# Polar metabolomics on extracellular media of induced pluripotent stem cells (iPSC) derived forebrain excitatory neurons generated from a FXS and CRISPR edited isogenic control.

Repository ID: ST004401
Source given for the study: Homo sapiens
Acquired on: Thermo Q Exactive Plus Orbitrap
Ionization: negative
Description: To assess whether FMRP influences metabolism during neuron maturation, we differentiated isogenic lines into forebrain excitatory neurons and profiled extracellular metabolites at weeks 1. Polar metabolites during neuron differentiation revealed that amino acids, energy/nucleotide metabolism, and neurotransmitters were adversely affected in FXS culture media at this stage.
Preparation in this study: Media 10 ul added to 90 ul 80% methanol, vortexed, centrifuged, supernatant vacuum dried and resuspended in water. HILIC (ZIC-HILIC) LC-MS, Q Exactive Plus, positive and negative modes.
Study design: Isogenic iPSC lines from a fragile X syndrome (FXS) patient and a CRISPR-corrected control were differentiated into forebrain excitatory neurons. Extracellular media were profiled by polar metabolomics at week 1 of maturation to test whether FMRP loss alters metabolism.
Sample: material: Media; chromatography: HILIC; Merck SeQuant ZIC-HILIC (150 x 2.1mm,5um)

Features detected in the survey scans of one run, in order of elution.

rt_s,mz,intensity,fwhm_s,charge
477,135.029,7.6e4,6,-
477,330.004,7.6e4,7,-
477,118.004,7.4e4,13,-
477,185.046,6.9e4,10,-
477,151.061,6.8e4,14,-
477,167.057,6.4e4,16,-
477,329.006,5.6e4,9,-
477,261.067,5.5e4,9,-
477,158.054,5.1e4,7,-
477,201.089,5.0e4,13,-
477,219.088,5.0e4,9,-
477,519.178,4.7e4,10,-
477,233.043,4.6e4,9,-
477,120.995,3.5e4,6,-
478,293.029,1.9e5,9,1
478,300.130,1.5e5,10,1
478,295.096,1.5e5,7,-
478,193.065,8.3e4,11,-
478,245.095,5.9e4,9,-
478,144.044,5.7e4,9,-
478,217.072,5.7e4,20,-
478,158.030,5.1e4,13,-
478,191.981,4.5e4,9,-
478,273.111,3.2e4,6,-
480,378.137,1.3e5,10,1
480,122.063,1.3e5,11,-
480,158.043,1.1e5,14,-
480,281.073,9.4e4,13,-
480,329.139,8.9e4,10,1
480,275.057,8.9e4,13,-
480,262.093,6.8e4,24,-
480,414.083,6.6e4,8,-
480,553.129,5.4e4,10,1
480,535.156,4.8e4,11,1
480,422.114,4.1e4,10,-
480,138.055,4.0e4,9,-
480,366.121,3.5e4,14,-
480,305.104,1.8e5,13,-
480,400.131,1.2e5,9,1
481,119.047,2.3e5,13,-
